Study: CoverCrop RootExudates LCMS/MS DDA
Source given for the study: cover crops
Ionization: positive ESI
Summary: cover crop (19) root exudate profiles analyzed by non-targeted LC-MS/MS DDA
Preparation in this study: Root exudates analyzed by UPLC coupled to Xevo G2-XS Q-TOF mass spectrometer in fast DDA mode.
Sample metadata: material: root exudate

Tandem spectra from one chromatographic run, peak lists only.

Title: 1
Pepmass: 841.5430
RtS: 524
mz: [841.554,815.927,722.194,717.977,642.250,607.009,581.274,563.284,353.151,337.232]
intensity: [999,132,33,41,41,30,30,25,32,27]

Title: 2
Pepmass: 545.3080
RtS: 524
mz: [529.389,504.191,463.147,446.424,378.813,377.142,299.195,275.138,254.100,233.877]
intensity: [874,895,895,791,707,999,853,666,687,812]

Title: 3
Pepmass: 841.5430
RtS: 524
mz: [841.536,801.219,789.442,778.682,755.313,732.373,655.128,545.233,241.161,210.113]
intensity: [999,127,89,189,69,72,79,65,72,60]

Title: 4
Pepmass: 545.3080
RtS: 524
mz: [504.288,464.078,451.257,423.091,377.139,321.211,225.098,219.133,144.082,109.099]
intensity: [631,553,553,553,584,569,615,999,553,615]

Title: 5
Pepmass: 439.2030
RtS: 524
mz: [394.247,365.285,357.150,347.185,329.066,317.152,315.290,267.088,85.049,59.051]
intensity: [338,385,999,517,526,329,423,385,338,310]

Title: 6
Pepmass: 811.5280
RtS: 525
mz: [811.534,804.393,800.431,781.926,713.328,633.844,529.314,509.070,505.311,413.118]
intensity: [999,42,56,58,48,66,42,44,41,41]

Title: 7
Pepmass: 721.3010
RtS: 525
mz: [721.296,681.240,664.309,637.275,604.711,482.301,401.236,401.174,343.124,262.203]
intensity: [999,243,492,317,174,193,324,286,411,174]

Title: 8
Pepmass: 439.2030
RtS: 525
mz: [399.147,398.202,358.156,341.137,317.144,237.126,204.983,203.834,157.109,95.089]
intensity: [488,468,661,396,999,701,376,366,447,376]

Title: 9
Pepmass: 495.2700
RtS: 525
mz: [460.243,413.285,335.168,332.264,227.090,199.112,194.117,166.082,127.077,86.093]
intensity: [999,492,432,373,611,432,581,492,388,417]

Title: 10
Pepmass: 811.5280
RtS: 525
mz: [811.536,780.843,771.199,636.405,572.849,475.234,313.214,294.823,265.108,208.072]
intensity: [999,46,45,39,57,108,43,43,60,51]

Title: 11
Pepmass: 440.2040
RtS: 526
mz: [400.194,380.351,353.156,353.143,339.120,338.123,335.131,265.166,195.166,179.139]
intensity: [999,531,860,898,430,809,493,860,481,430]

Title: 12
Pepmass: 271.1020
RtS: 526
mz: [185.140,183.120,174.063,173.067,173.058,145.063,119.082,117.070,106.036,105.034]
intensity: [118,145,155,457,765,138,120,212,155,999]

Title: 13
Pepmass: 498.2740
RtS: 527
mz: [498.268,467.219,457.241,429.266,425.206,417.177,412.103,375.153,367.102,226.204]
intensity: [399,500,297,320,242,304,258,999,258,429]

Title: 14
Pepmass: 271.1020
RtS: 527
mz: [254.118,244.151,242.165,201.118,173.059,133.107,123.079,117.070,105.037,105.031]
intensity: [126,144,114,123,999,155,123,150,172,152]

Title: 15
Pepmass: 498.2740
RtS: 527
mz: [467.202,440.362,412.178,376.162,376.148,375.156,343.130,335.100,248.083,207.066]
intensity: [366,544,600,697,435,696,999,377,455,411]

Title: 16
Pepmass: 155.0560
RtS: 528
mz: [153.081,153.068,152.063,139.057,129.062,128.063,127.061,127.054,116.059,115.054]
intensity: [61,232,163,49,45,610,409,426,45,999]

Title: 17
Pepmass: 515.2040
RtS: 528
mz: [497.376,472.226,446.712,387.220,355.123,351.130,313.057,248.204,149.031,59.049]
intensity: [773,516,532,483,516,483,532,693,999,483]

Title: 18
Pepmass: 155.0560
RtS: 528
mz: [153.074,152.068,152.062,151.056,129.072,128.061,127.054,115.054,77.045,77.038]
intensity: [999,149,476,120,252,680,366,663,330,135]

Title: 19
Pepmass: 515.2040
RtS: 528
mz: [515.199,475.216,460.355,407.348,387.167,343.158,186.038,137.063,123.125,100.121]
intensity: [999,696,874,732,607,732,553,535,589,553]

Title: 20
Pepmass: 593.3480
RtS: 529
mz: [491.276,483.270,468.318,461.108,437.189,424.230,387.242,305.097,296.103,276.131]
intensity: [848,999,848,878,787,878,848,848,818,787]

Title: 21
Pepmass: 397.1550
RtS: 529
mz: [357.185,357.163,315.095,281.141,281.127,231.147,207.061,142.125,100.112,95.093]
intensity: [93,999,91,305,202,200,145,82,82,124]

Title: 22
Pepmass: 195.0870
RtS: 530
mz: [180.094,180.084,179.086,167.095,166.081,166.073,165.070,136.052,119.069,93.071]
intensity: [173,74,179,92,152,130,999,73,75,44]

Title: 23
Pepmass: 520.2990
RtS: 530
mz: [481.006,480.312,408.191,406.114,401.279,353.172,348.102,268.074,220.059,219.074]
intensity: [999,678,981,517,767,535,624,535,535,535]

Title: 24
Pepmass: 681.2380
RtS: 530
mz: [641.572,641.360,641.301,628.621,539.084,535.269,527.208,496.114,461.149,335.109]
intensity: [571,517,660,535,999,571,535,910,535,624]

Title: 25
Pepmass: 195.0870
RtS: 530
mz: [181.094,180.096,179.086,166.073,165.071,153.073,152.062,135.046,134.101,129.082]
intensity: [150,217,196,211,999,53,51,86,40,71]

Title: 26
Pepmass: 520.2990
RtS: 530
mz: [480.160,473.217,439.332,437.771,421.211,389.281,311.270,243.110,188.095,123.088]
intensity: [931,643,731,665,598,999,687,886,665,731]

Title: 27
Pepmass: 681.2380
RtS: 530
mz: [642.307,640.262,628.265,618.213,593.374,453.134,439.283,415.866,391.198,353.166]
intensity: [428,265,255,999,357,387,285,296,275,306]

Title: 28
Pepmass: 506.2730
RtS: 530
mz: [366.202,351.184,351.169,323.188,319.165,319.154,305.177,291.157,263.167,259.131]
intensity: [175,999,283,353,289,848,189,677,405,170]

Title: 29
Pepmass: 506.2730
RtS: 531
mz: [365.201,351.192,351.177,323.186,319.157,292.159,291.168,291.152,263.168,259.135]
intensity: [616,711,999,353,567,271,793,695,265,397]

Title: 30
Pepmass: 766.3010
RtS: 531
mz: [766.305,727.295,717.076,685.036,621.324,608.954,595.515,447.126,410.135,129.106]
intensity: [999,113,100,34,31,31,32,47,40,31]

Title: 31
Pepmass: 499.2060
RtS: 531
mz: [459.150,430.276,392.273,376.148,297.278,295.131,276.166,271.205,211.099,142.946]
intensity: [395,497,433,999,408,446,573,484,917,395]

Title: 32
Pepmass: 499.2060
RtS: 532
mz: [459.238,450.322,421.360,377.148,376.143,335.206,303.938,301.130,281.117,130.082]
intensity: [981,618,672,745,727,890,999,581,563,599]

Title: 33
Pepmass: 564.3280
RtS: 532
mz: [525.118,446.243,441.798,440.301,260.194,242.202,238.242,233.089,209.087,155.099]
intensity: [359,290,595,399,280,330,999,399,340,449]

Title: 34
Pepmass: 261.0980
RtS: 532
mz: [246.106,243.119,228.094,165.079,165.072,141.075,115.059,115.053,105.070,91.056]
intensity: [172,197,999,178,329,258,347,178,87,433]

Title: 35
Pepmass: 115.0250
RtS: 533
mz: [113.031,89.042,74.012,65.044,65.035,61.009]
intensity: [276,513,381,999,263,276]

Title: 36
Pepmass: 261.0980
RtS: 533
mz: [244.125,243.118,228.094,165.071,155.084,145.063,131.088,131.049,115.057,91.054]
intensity: [90,411,999,284,137,90,99,110,104,209]

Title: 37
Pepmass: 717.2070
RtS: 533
mz: [717.209,681.387,631.350,624.244,403.252,266.109,265.109,207.068,149.015,99.085]
intensity: [999,32,37,62,42,49,135,67,29,37]

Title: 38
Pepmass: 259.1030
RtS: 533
mz: [200.113,199.115,181.103,166.075,157.061,155.087,153.069,143.084,129.083,129.070]
intensity: [145,797,857,290,134,999,115,162,120,269]

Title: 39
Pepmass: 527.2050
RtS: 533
mz: [405.166,339.157,303.202,287.221,246.195,217.094,209.062,207.072,121.024,103.085]
intensity: [772,681,681,704,681,885,999,749,772,636]

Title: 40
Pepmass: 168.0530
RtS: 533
mz: [154.078,141.074,128.058,127.053,126.044,101.041,101.035,85.973,84.954,72.079]
intensity: [64,83,144,999,69,64,78,61,70,64]

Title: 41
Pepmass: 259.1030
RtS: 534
mz: [200.116,199.118,199.109,181.103,171.117,157.102,157.066,155.085,143.083,129.066]
intensity: [127,751,620,698,398,588,262,999,162,236]

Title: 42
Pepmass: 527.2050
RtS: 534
mz: [527.213,487.248,483.312,446.262,444.987,399.108,390.289,390.129,168.061,77.041]
intensity: [999,450,595,675,489,476,476,635,331,384]

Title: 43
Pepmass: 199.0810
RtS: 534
mz: [181.101,157.068,155.087,143.088,142.081,142.074,129.070,128.063,127.058,115.056]
intensity: [112,163,517,152,187,126,999,598,230,308]

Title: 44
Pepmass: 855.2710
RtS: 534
mz: [855.274,744.388,497.304,453.701,445.269,198.081,178.894,165.132,157.047,87.049]
intensity: [999,31,20,42,20,22,28,24,24,22]

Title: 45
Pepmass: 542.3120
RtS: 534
mz: [525.326,525.282,469.293,444.233,371.190,313.266,274.131,224.176,208.031,133.089]
intensity: [867,589,458,557,819,589,491,622,524,999]

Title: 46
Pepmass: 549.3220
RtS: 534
mz: [549.326,531.387,516.594,506.415,426.178,349.113,283.119,275.218,162.097,129.113]
intensity: [999,105,144,118,105,118,109,125,288,284]

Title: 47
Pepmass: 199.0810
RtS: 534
mz: [172.127,155.094,155.085,143.089,142.091,130.071,129.071,128.058,127.050,115.057]
intensity: [210,278,476,377,333,223,999,289,228,234]

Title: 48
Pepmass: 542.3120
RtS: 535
mz: [503.822,503.027,418.011,373.112,319.097,266.106,236.179,232.095,221.089,54.043]
intensity: [999,417,537,597,760,522,552,566,775,656]

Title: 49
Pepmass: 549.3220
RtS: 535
mz: [514.261,511.246,403.193,383.147,368.917,324.237,214.078,211.918,175.104,133.081]
intensity: [803,999,968,844,618,618,597,844,618,597]

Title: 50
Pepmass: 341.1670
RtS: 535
mz: [323.239,301.087,269.136,253.186,229.076,228.156,209.131,203.060,200.054,179.074]
intensity: [360,906,373,400,413,719,679,999,360,360]

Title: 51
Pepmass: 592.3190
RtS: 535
mz: [592.327,523.780,515.288,455.262,451.253,451.228,423.240,419.206,391.221,259.234]
intensity: [315,203,349,248,327,999,203,447,336,367]

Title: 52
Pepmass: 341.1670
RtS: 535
mz: [300.177,296.308,296.297,280.293,251.098,239.138,149.138,137.139,123.042,81.074]
intensity: [392,607,612,392,428,607,416,369,392,999]

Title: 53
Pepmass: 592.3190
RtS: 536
mz: [592.315,552.205,515.283,483.274,452.240,451.240,423.242,419.210,391.204,332.196]
intensity: [152,96,144,154,296,999,232,191,114,156]

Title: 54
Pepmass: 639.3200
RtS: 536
mz: [622.387,621.396,471.254,433.242,407.220,366.126,358.221,323.170,323.148,133.103]
intensity: [999,629,685,611,629,740,611,555,629,574]

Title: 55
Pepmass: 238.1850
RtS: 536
mz: [196.120,180.144,176.019,139.110,113.943,99.041,98.067,97.076,81.029,69.070]
intensity: [814,851,777,814,555,851,555,999,758,684]

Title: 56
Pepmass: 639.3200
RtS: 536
mz: [639.320,563.805,487.123,457.814,429.239,427.214,397.139,368.268,307.084,305.110]
intensity: [999,50,48,133,79,65,52,48,61,67]

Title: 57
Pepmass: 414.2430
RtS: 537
mz: [357.149,333.160,333.133,314.200,267.995,264.212,261.193,185.136,182.126,101.065]
intensity: [362,327,630,286,321,999,911,275,286,275]

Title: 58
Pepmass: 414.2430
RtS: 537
mz: [363.184,355.016,346.295,309.239,298.048,264.209,261.195,261.186,182.129,153.056]
intensity: [267,260,458,411,274,578,999,575,974,801]

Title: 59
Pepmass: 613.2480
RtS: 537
mz: [613.251,578.281,443.233,427.216,393.297,301.082,226.066,226.057,126.013,126.008]
intensity: [375,273,322,208,575,218,835,999,218,670]

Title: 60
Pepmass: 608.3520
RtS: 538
mz: [595.778,568.045,507.569,475.221,465.173,437.136,371.089,325.178,277.098,254.141]
intensity: [492,999,433,418,492,746,403,507,522,462]

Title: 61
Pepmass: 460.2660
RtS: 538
mz: [419.219,337.159,337.114,313.180,297.210,294.171,293.175,265.177,233.152,205.166]
intensity: [489,523,732,333,360,347,272,469,423,999]

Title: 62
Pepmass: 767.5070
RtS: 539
mz: [767.510,686.290,678.986,633.341,616.352,614.197,607.239,527.355,371.193,343.223]
intensity: [999,40,37,37,28,26,31,34,46,34]

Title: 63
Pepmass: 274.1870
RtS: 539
mz: [256.279,220.090,214.166,181.099,161.134,137.957,121.098,117.073,105.070,95.087]
intensity: [631,447,473,591,381,473,434,526,999,789]

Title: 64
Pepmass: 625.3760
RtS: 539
mz: [595.255,585.128,402.205,359.258,357.153,302.083,295.149,267.771,197.074,142.943]
intensity: [456,578,578,543,999,456,508,526,473,438]

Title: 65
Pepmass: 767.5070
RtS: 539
mz: [767.514,709.295,686.393,667.856,571.313,569.449,506.592,347.012,338.204,140.071]
intensity: [999,22,28,32,33,23,27,27,29,22]

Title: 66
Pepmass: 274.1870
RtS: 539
mz: [256.263,242.140,200.127,145.105,129.076,121.108,111.121,107.087,91.053,70.064]
intensity: [575,534,712,602,999,643,493,493,547,561]

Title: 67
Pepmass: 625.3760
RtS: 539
mz: [613.809,607.248,581.753,569.158,529.312,515.762,497.246,453.347,245.169,179.142]
intensity: [634,354,612,397,365,526,397,376,999,376]

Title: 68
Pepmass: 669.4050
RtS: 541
mz: [628.312,475.177,439.191,398.121,367.162,351.147,296.206,258.748,245.135,195.025]
intensity: [636,999,704,681,817,636,659,659,908,681]

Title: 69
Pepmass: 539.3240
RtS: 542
mz: [402.270,367.164,289.143,274.230,274.185,273.181,217.114,168.147,161.056,105.000]
intensity: [69,34,40,30,161,999,127,29,37,108]

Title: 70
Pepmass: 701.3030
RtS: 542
mz: [701.305,685.344,576.234,543.357,367.156,367.135,289.159,161.133,115.082,101.065]
intensity: [637,174,99,93,999,122,279,93,102,122]

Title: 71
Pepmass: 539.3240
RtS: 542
mz: [539.328,494.161,400.179,374.159,303.162,274.192,273.182,217.120,179.150,161.055]
intensity: [75,104,50,64,43,43,999,247,46,136]

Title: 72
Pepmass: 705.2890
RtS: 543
mz: [705.299,537.119,516.322,487.691,438.231,415.134,383.118,367.157,349.173,291.228]
intensity: [999,20,20,18,43,31,28,22,24,18]

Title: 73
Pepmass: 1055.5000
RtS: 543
mz: [1055.485,1033.884,972.491,891.674,712.329,711.340,711.315,565.390,401.949,217.107]
intensity: [999,38,14,14,42,58,46,14,15,16]

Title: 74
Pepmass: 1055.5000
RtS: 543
mz: [963.251,839.811,712.303,711.418,711.312,677.792,631.352,552.058,440.128,395.233]
intensity: [358,236,236,283,999,679,226,283,226,226]

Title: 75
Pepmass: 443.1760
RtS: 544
mz: [407.165,362.140,362.130,361.147,361.134,192.957,192.945,174.936,173.062,85.043]
intensity: [28,195,61,353,999,135,108,75,95,29]

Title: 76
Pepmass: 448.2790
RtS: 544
mz: [448.278,374.004,367.175,367.150,345.023,288.182,239.217,238.217,209.236,161.134]
intensity: [103,80,142,999,86,108,100,118,82,114]

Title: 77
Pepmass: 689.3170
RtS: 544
mz: [689.311,615.321,607.385,551.809,521.150,383.146,367.163,367.147,366.219,101.064]
intensity: [942,155,319,179,234,150,312,999,254,140]

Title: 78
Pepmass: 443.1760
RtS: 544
mz: [427.366,362.148,361.137,297.723,235.137,192.962,192.949,174.937]
intensity: [26,197,999,21,24,28,199,24]

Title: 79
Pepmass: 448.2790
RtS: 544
mz: [448.285,410.184,403.368,367.157,366.288,336.203,294.146,238.218,161.100,114.982]
intensity: [257,157,235,999,339,151,146,204,146,240]

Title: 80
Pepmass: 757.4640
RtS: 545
mz: [757.472,698.428,693.720,492.244,461.094,393.161,389.170,382.109,330.143,120.084]
intensity: [999,98,34,46,63,26,28,41,26,20]

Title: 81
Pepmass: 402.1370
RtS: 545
mz: [361.176,320.201,318.097,315.275,297.183,283.258,198.183,195.133,124.089,81.069]
intensity: [636,727,545,490,490,599,599,999,509,509]

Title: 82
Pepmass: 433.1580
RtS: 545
mz: [345.279,339.174,279.161,251.182,251.171,251.161,219.138,196.167,191.141,101.064]
intensity: [107,158,999,145,247,320,837,126,137,200]

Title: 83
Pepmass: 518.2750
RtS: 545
mz: [484.275,381.233,378.208,377.199,363.183,349.208,331.154,317.180,303.165,289.181]
intensity: [309,259,221,999,311,204,183,694,331,507]

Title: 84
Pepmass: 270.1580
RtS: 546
mz: [253.175,253.121,252.183,252.169,237.152,228.143,228.131,214.124,210.131,83.087]
intensity: [564,595,999,826,670,689,635,753,670,477]

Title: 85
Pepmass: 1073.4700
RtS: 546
mz: [1071.609,1056.316,927.099,876.114,826.430,768.420,708.394,644.280,623.278,453.186]
intensity: [469,857,999,673,693,612,510,673,489,489]

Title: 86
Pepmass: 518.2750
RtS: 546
mz: [441.259,409.229,381.227,378.205,377.195,349.218,318.184,317.178,303.158,271.139]
intensity: [270,378,294,245,922,261,242,999,664,264]

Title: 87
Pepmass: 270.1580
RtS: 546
mz: [253.181,252.175,241.190,230.110,223.138,214.125,185.130,171.103,144.088,109.100]
intensity: [250,999,316,217,278,542,212,297,207,467]

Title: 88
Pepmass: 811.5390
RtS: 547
mz: [811.543,801.244,793.516,784.404,771.292,770.418,750.378,713.367,341.205,336.119]
intensity: [999,54,26,28,30,26,27,46,46,29]

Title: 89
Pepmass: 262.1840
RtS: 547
mz: [254.775,247.156,220.113,215.080,191.095,189.165,181.069,152.115,123.043,95.087]
intensity: [455,455,999,336,465,415,336,554,445,346]

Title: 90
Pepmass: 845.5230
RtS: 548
mz: [845.525,817.754,805.295,804.404,802.512,738.281,731.479,716.516,683.684,477.270]
intensity: [999,42,30,35,47,48,64,32,35,54]

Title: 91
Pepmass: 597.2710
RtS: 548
mz: [487.075,479.331,463.226,378.187,312.150,310.140,309.132,210.085,210.074,136.077]
intensity: [390,249,340,357,323,328,581,999,239,357]

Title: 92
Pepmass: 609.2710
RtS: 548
mz: [591.297,493.192,483.206,456.128,442.247,434.390,424.336,359.262,210.085,89.066]
intensity: [791,471,773,584,471,471,471,999,471,490]

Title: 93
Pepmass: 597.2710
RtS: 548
mz: [562.419,523.269,503.025,415.192,316.223,311.135,309.140,210.090,110.041,107.964]
intensity: [231,201,207,201,219,231,243,999,390,170]

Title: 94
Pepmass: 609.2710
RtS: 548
mz: [592.377,527.962,493.844,478.244,468.915,361.215,338.152,337.079,288.837,275.173]
intensity: [833,721,777,999,888,777,805,721,777,750]

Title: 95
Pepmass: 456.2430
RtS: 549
mz: [420.339,384.221,371.182,357.138,327.192,236.067,201.095,158.122,135.078,100.117]
intensity: [941,412,764,999,617,603,456,397,412,485]

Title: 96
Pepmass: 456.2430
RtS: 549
mz: [428.214,415.190,357.161,214.123,213.154,202.166,192.123,187.116,115.057,107.980]
intensity: [432,648,999,562,547,446,504,777,475,821]

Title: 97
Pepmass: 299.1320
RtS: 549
mz: [283.058,282.137,281.186,281.062,243.139,211.113,163.074,143.083,95.086,74.097]
intensity: [999,908,654,709,472,709,672,472,545,600]

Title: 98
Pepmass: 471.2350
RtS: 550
mz: [379.204,344.256,324.237,319.191,301.183,297.053,287.170,269.153,260.172,259.173]
intensity: [189,174,140,438,194,145,238,140,200,999]

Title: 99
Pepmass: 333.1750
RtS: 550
mz: [293.188,287.174,276.110,276.099,251.104,240.126,206.159,205.169,197.134,181.075]
intensity: [157,114,573,999,181,92,100,92,79,97]

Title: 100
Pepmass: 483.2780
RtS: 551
mz: [443.153,416.214,395.166,361.126,357.152,287.169,286.137,244.158,215.141,195.158]
intensity: [672,706,482,878,902,482,999,517,741,672]

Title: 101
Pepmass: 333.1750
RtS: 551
mz: [293.217,293.192,293.141,276.110,276.098,238.139,183.974,166.061,152.059,133.104]
intensity: [224,142,114,999,685,73,96,75,87,72]

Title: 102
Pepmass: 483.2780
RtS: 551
mz: [384.282,384.199,357.172,356.004,332.165,239.146,195.145,142.010,111.112,59.050]
intensity: [509,744,726,708,672,472,472,999,472,835]

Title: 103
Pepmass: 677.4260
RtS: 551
mz: [620.332,617.436,611.828,604.433,593.239,522.312,467.004,439.078,306.202,209.200]
intensity: [350,610,597,467,467,999,376,376,376,804]

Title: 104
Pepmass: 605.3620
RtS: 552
mz: [565.189,545.279,465.247,433.229,433.217,415.218,405.240,266.002,189.074,177.101]
intensity: [122,134,999,487,214,155,221,163,208,179]

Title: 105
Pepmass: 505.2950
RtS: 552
mz: [487.311,467.302,443.184,424.163,424.143,381.201,266.151,265.110,236.208,223.079]
intensity: [383,258,234,999,445,484,601,226,312,351]

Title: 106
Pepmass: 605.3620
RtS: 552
mz: [529.307,480.230,465.255,437.263,435.230,433.231,405.230,384.657,373.198,241.113]
intensity: [316,190,999,172,187,255,330,221,214,252]

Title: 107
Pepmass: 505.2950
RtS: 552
mz: [491.295,424.143,407.256,403.327,369.656,353.953,265.268,177.114,159.058,124.082]
intensity: [500,835,612,548,999,500,483,644,564,532]

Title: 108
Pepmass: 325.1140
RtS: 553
mz: [284.219,283.207,237.129,209.117,193.003,191.146,177.092,142.939,130.034,125.083]
intensity: [621,999,567,864,419,554,446,635,756,472]

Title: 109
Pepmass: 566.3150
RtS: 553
mz: [566.323,550.315,526.253,442.832,429.253,313.207,217.123,147.050,137.018,111.051]
intensity: [999,68,103,40,40,121,36,36,68,81]

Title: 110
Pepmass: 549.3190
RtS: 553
mz: [470.775,468.207,443.202,423.334,401.247,397.168,389.186,348.199,296.305,168.106]
intensity: [999,787,525,624,762,475,462,712,537,475]

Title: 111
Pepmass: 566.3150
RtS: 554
mz: [556.650,549.389,549.363,548.256,525.393,461.919,441.812,269.136,231.147,215.083]
intensity: [545,545,530,999,681,575,530,545,742,485]

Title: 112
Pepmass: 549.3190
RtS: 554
mz: [508.243,459.298,431.214,381.186,348.189,309.050,308.223,275.158,249.143,153.093]
intensity: [917,510,877,999,795,693,693,612,734,530]

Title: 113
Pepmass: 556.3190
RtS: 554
mz: [556.317,538.429,498.311,405.237,373.195,346.215,345.222,289.072,110.075,70.921]
intensity: [999,463,709,796,579,449,521,709,420,869]

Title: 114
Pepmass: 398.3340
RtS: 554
mz: [358.159,358.141,357.148,310.310,310.286,309.280]
intensity: [147,56,686,43,140,999]

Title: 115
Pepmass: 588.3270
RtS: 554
mz: [547.241,496.731,461.376,452.249,431.742,380.270,277.092,165.136,143.093,99.039]
intensity: [925,611,999,629,666,611,555,685,592,685]

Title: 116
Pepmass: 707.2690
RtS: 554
mz: [707.279,671.288,622.013,539.278,517.448,374.130,373.125,357.155,159.125,149.025]
intensity: [829,69,78,71,107,176,999,142,76,75]

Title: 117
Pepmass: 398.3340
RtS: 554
mz: [358.159,358.142,357.146,310.327,310.310,310.289,310.275,309.280,135.115,123.116]
intensity: [117,80,881,35,40,94,82,999,26,25]

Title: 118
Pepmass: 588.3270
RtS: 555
mz: [570.303,528.394,507.219,388.235,371.873,362.181,357.153,313.275,287.145,140.072]
intensity: [478,507,362,420,550,695,840,999,536,362]
